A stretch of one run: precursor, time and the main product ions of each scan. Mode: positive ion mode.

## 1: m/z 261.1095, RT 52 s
[95.0838, 21] / [127.0941, 28] / [174.1343, 33] / [193.0795, 30] / [208.1422, 21] / [209.1461, 18] / [217.0796, 16] / [225.1428, 18] / [227.1494, 20] / [261.1068, 100]

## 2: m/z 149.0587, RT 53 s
[88.9561, 25] / [107.0863, 20] / [149.0594, 100]

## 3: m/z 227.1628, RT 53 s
[99.0430, 25] / [105.0333, 14] / [111.0755, 21] / [127.1143, 22] / [148.0477, 35] / [149.0608, 100] / [150.0585, 14] / [151.9944, 17] / [191.1460, 18] / [191.1776, 21] / [195.0604, 22] / [202.9714, 18] / [208.1134, 29] / [209.1230, 15] / [209.1547, 21] / [211.0281, 14] / [211.0702, 22] / [211.0954, 58] / [227.1610, 45]

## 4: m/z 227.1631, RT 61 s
[84.9599, 15] / [95.0471, 13] / [105.0355, 16] / [123.0322, 8] / [125.0951, 16] / [127.0748, 16] / [127.1102, 29] / [127.1460, 13] / [143.1079, 19] / [149.0608, 100] / [150.0717, 18] / [150.1392, 10] / [151.0753, 8] / [151.0973, 15] / [153.1286, 14] / [169.1254, 12] / [186.9936, 13] / [191.1366, 9] / [209.1137, 19] / [209.1559, 17] / [209.1983, 6] / [210.1614, 14] / [211.0953, 26] / [211.1644, 8] / [212.0973, 20] / [215.0221, 19] / [227.1641, 27]

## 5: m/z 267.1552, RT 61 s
[99.0412, 19] / [105.0967, 25] / [127.0786, 23] / [173.1006, 21] / [179.1022, 10] / [208.1310, 35] / [215.1039, 24] / [231.1320, 17] / [250.9278, 21] / [251.1739, 30] / [251.2023, 18] / [267.1553, 100]

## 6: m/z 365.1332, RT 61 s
[141.0924, 73] / [189.0444, 65] / [223.0951, 43] / [233.0860, 89] / [303.8329, 100]

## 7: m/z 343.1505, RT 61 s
[105.0334, 22] / [163.0752, 100] / [163.1066, 19] / [165.0862, 11] / [201.0385, 21] / [233.0768, 17] / [257.0692, 17] / [269.0322, 25] / [283.1541, 9] / [285.0204, 25] / [293.9211, 30] / [308.9256, 16] / [309.2932, 14] / [316.1783, 11] / [326.0165, 10] / [326.0921, 22]

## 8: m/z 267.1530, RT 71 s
[151.0754, 92] / [213.1341, 84] / [233.0740, 54] / [236.1212, 35] / [265.1593, 100]

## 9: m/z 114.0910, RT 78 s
[91.0229, 17] / [114.0909, 100]

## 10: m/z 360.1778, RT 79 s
[161.0452, 26] / [163.0530, 27] / [163.0747, 100] / [181.0851, 36] / [213.0466, 20] / [289.9805, 17]

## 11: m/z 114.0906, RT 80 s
[97.0611, 15] / [114.0906, 100]

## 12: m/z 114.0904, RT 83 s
[100.0431, 12] / [114.0925, 100]

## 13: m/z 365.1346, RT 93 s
[133.1043, 19] / [182.0861, 28] / [233.1709, 22] / [243.0968, 12] / [257.1073, 15] / [305.1358, 11] / [325.1718, 27] / [348.1710, 12] / [365.1361, 100]

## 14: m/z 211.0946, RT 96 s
[105.0309, 59] / [105.8595, 8] / [106.0338, 6] / [115.0373, 22] / [117.0862, 14] / [122.0642, 18] / [137.0622, 22] / [141.1277, 22] / [149.0584, 100] / [149.0868, 12] / [150.0568, 28] / [151.0776, 10] / [169.1200, 20] / [175.1002, 13] / [192.0240, 22] / [193.0715, 15] / [193.1211, 17] / [193.1599, 33]

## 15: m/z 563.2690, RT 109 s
[249.1089, 6] / [249.1578, 100] / [250.1632, 13] / [251.1729, 10] / [316.0446, 9] / [331.1508, 8] / [337.1129, 9] / [338.1088, 5] / [365.1287, 7] / [366.1459, 4] / [375.0748, 7] / [500.1724, 9] / [544.0430, 5]

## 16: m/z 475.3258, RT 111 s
[187.0589, 8] / [221.0769, 7] / [233.0707, 6] / [249.1013, 7] / [249.1587, 100] / [250.1573, 16] / [251.1233, 6] / [252.1754, 9] / [277.1508, 11] / [293.1738, 10] / [302.0649, 4] / [307.1324, 15] / [332.1289, 9] / [338.1077, 7] / [351.0681, 8] / [364.9036, 7] / [365.1318, 5] / [371.1154, 6] / [435.9389, 10] / [473.3149, 6]

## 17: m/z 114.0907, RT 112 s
[95.0044, 22] / [114.0897, 100]

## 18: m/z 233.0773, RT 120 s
[157.0868, 9] / [203.9373, 10] / [214.9751, 9] / [215.0277, 11] / [215.1241, 8] / [217.1120, 5] / [233.0794, 100]

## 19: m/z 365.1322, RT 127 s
[220.9822, 60] / [275.1156, 40] / [279.0571, 44] / [307.1883, 36] / [320.1816, 27] / [321.1124, 100]

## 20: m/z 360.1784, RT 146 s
[105.0317, 29] / [113.9846, 29] / [145.0681, 24] / [163.0732, 100] / [233.0860, 23] / [252.1660, 23] / [298.8754, 18] / [303.0974, 18] / [316.0544, 31] / [344.1548, 24] / [357.8961, 24]

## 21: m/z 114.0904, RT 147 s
[114.0655, 18] / [114.0909, 100]

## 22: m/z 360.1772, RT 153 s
[105.0368, 33] / [127.1147, 21] / [163.0559, 26] / [163.0750, 100] / [267.0567, 12] / [288.9579, 18] / [305.1677, 18] / [313.2006, 30] / [315.8389, 25] / [358.0736, 19]

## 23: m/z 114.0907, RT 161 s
[114.0923, 100]

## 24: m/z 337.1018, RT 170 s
[101.0591, 8] / [125.1574, 8] / [193.1628, 14] / [195.1051, 8] / [217.2090, 15] / [233.0828, 10] / [247.1000, 8] / [290.8256, 8] / [319.2842, 4] / [324.2819, 9] / [335.2173, 10] / [337.1046, 100]

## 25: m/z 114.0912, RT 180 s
[114.0906, 100]

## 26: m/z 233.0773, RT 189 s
[123.1202, 15] / [133.1040, 6] / [141.0920, 12] / [160.9918, 8] / [165.1548, 6] / [193.0793, 9] / [210.0800, 7] / [215.0536, 7] / [215.1004, 9] / [233.0788, 100]

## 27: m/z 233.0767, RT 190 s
[101.0631, 8] / [105.0477, 5] / [109.0282, 4] / [197.0125, 7] / [203.8920, 6] / [217.1092, 5] / [218.0816, 6] / [233.0787, 100]

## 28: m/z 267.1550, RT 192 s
[128.1136, 18] / [173.0983, 16] / [209.1093, 12] / [231.0930, 22] / [241.0492, 16] / [249.0704, 18] / [249.1301, 14] / [267.1577, 100]

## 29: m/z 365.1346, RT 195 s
[107.0906, 20] / [116.0801, 15] / [178.1149, 14] / [183.1021, 17] / [183.1467, 10] / [184.1020, 12] / [203.0627, 11] / [209.0833, 10] / [215.0632, 11] / [217.0743, 17] / [239.0897, 15] / [249.1017, 13] / [281.0805, 9] / [345.1497, 8] / [348.0824, 12] / [361.3671, 7] / [363.1828, 12] / [365.1378, 100]

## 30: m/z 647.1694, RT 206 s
[257.1426, 9] / [330.0309, 5] / [333.0630, 100] / [333.1749, 8] / [334.0646, 53] / [335.0097, 10] / [335.0641, 19] / [336.0639, 6] / [337.1033, 96] / [337.1601, 5] / [337.2917, 4] / [338.0694, 10] / [338.1084, 22] / [338.1811, 5] / [339.1065, 9] / [361.1661, 8] / [387.0509, 11] / [422.9969, 6] / [434.9957, 10] / [435.0248, 12] / [439.1926, 4] / [465.0201, 9] / [495.2837, 5] / [500.5452, 11] / [508.1661, 5] / [573.3508, 5] / [574.3336, 14] / [584.3614, 7]

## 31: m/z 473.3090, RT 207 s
[89.0576, 11] / [90.9697, 10] / [98.9758, 14] / [100.1110, 15] / [122.0136, 10] / [149.0163, 12] / [169.0968, 12] / [185.0866, 12] / [209.1635, 9] / [210.1469, 11] / [247.1438, 24] / [247.1689, 7] / [261.1079, 11] / [262.1097, 11] / [268.0594, 8] / [277.1772, 9] / [299.0887, 10] / [329.2244, 11] / [332.9931, 9] / [337.1050, 7] / [346.2490, 19] / [356.1951, 18] / [357.2029, 13] / [380.1935, 15] / [391.2621, 10] / [455.3039, 30] / [457.3047, 12] / [473.3138, 100]

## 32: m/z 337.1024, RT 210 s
[135.1035, 2] / [267.0492, 11] / [299.0709, 8] / [311.0637, 8] / [322.1081, 10] / [329.1624, 6] / [333.1161, 10] / [335.1729, 11] / [337.1022, 100]

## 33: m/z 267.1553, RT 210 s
[88.0755, 11] / [117.0884, 10] / [125.0972, 27] / [181.0717, 30] / [207.0978, 21] / [209.1117, 16] / [215.1067, 14] / [250.1490, 16] / [251.1706, 24] / [265.0908, 12] / [267.1554, 100]

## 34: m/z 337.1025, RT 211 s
[125.0905, 14] / [186.1719, 3] / [213.0815, 18] / [277.0877, 9] / [311.0537, 6] / [319.0351, 10] / [335.1699, 9] / [335.2063, 15] / [337.1048, 100]

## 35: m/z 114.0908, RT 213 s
[114.0717, 19] / [114.0909, 100] / [114.1121, 24]

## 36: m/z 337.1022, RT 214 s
[105.0333, 8] / [173.0952, 6] / [204.8398, 4] / [212.9884, 8] / [218.0843, 5] / [218.9911, 4] / [263.2231, 2] / [304.1345, 2] / [317.1418, 5] / [321.1656, 7] / [324.0343, 5] / [327.7011, 3] / [335.1810, 8] / [337.1061, 100]

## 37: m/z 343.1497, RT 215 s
[106.0379, 20] / [163.0755, 100] / [181.0878, 17] / [194.1605, 22] / [207.1667, 24] / [209.0887, 9] / [211.0457, 27] / [225.0565, 18] / [233.0798, 11] / [275.1453, 9] / [281.1369, 17] / [286.8893, 20] / [305.1985, 18] / [306.9998, 12] / [324.1852, 12] / [325.0211, 12] / [341.2413, 18] / [343.1542, 9]

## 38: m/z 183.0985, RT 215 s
[95.0878, 26] / [109.0594, 16] / [113.0552, 15] / [131.9785, 20] / [155.1063, 14] / [156.1473, 28] / [159.9665, 41] / [165.0928, 18] / [167.1091, 17] / [177.8914, 16] / [178.8330, 4] / [183.0985, 100]

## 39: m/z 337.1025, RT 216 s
[89.0538, 11] / [125.0994, 8] / [137.0599, 11] / [178.8862, 7] / [183.0683, 11] / [213.0873, 9] / [263.2878, 6] / [264.2873, 5] / [279.1468, 6] / [303.1630, 6] / [303.2289, 6] / [319.1845, 5] / [319.2343, 9] / [320.2884, 5] / [321.1479, 6] / [323.1747, 11] / [328.0691, 7] / [337.1048, 100]

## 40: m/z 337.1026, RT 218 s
[138.1322, 11] / [202.1045, 10] / [207.0292, 7] / [223.0891, 7] / [276.8857, 6] / [279.2369, 3] / [317.1670, 6] / [320.9733, 6] / [321.1874, 4] / [333.7715, 4] / [335.2285, 7] / [337.1044, 100]

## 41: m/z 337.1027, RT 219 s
[101.0591, 8] / [107.0513, 9] / [153.0201, 7] / [164.9199, 7] / [223.0920, 7] / [273.1800, 9] / [317.1740, 7] / [319.0743, 5] / [321.1908, 8] / [323.1139, 8] / [325.3479, 4] / [335.1444, 7] / [335.2073, 15] / [335.3121, 4] / [337.1052, 100]

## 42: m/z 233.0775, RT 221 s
[101.0594, 11] / [113.0594, 3] / [129.0460, 11] / [157.1119, 9] / [229.2677, 4] / [233.0781, 100]

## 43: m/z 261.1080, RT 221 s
[98.0566, 17] / [155.0196, 8] / [186.9527, 5] / [191.1090, 29] / [225.1623, 25] / [226.1813, 17] / [227.1587, 18] / [235.0938, 20] / [240.1282, 29] / [261.1069, 100]

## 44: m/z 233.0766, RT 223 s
[115.0758, 10] / [182.1265, 9] / [197.1103, 10] / [211.1355, 7] / [217.1034, 8] / [217.1416, 13] / [220.0861, 8] / [233.0786, 100]

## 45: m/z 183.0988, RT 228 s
[85.0628, 22] / [105.0335, 16] / [108.9556, 15] / [110.0789, 25] / [114.1145, 8] / [121.1004, 22] / [124.0350, 33] / [127.1101, 22] / [136.0733, 16] / [143.9813, 26] / [147.8591, 8] / [149.1016, 22] / [159.9687, 15] / [164.1129, 25] / [165.0863, 19] / [165.1171, 9] / [167.0162, 22] / [177.9831, 24] / [179.9749, 23] / [183.0988, 100]

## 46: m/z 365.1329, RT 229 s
[181.0876, 14] / [186.1201, 5] / [327.2073, 19] / [346.0891, 12] / [365.1334, 100]

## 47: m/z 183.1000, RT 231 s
[84.9579, 19] / [108.9594, 19] / [116.0025, 18] / [123.0429, 27] / [140.9714, 20] / [147.9701, 30] / [153.0518, 28] / [155.0664, 26] / [156.1420, 22] / [166.0647, 20] / [167.1057, 12] / [177.9735, 18] / [183.0982, 100]

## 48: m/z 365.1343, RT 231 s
[175.1236, 10] / [193.0821, 13] / [203.1727, 23] / [205.8441, 17] / [245.1188, 12] / [281.1463, 15] / [283.0964, 8] / [287.1519, 21] / [294.0433, 20] / [323.0631, 11] / [347.3148, 11] / [348.2076, 22] / [363.1777, 10] / [365.1363, 100]

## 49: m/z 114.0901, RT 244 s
[97.1004, 17] / [114.0880, 100]

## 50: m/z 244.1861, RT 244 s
[97.0632, 10] / [97.0985, 16] / [109.1050, 13] / [124.0547, 12] / [124.0946, 12] / [131.0854, 12] / [163.1496, 25] / [173.1128, 12] / [173.9057, 13] / [180.1776, 20] / [181.0635, 14] / [181.1593, 23] / [198.1824, 10] / [199.1958, 12] / [209.1116, 13] / [209.1605, 18] / [226.1803, 100] / [226.2679, 12] / [227.1796, 15] / [228.2403, 11]

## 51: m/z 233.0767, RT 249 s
[123.0830, 18] / [151.0264, 11] / [156.0653, 17] / [195.9434, 6] / [197.1160, 11] / [212.0074, 8] / [213.9285, 13] / [230.8203, 5] / [233.0750, 100]

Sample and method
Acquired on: maXis
Method: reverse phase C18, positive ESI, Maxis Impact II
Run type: blank
Title: Lululemon clothes study
Repository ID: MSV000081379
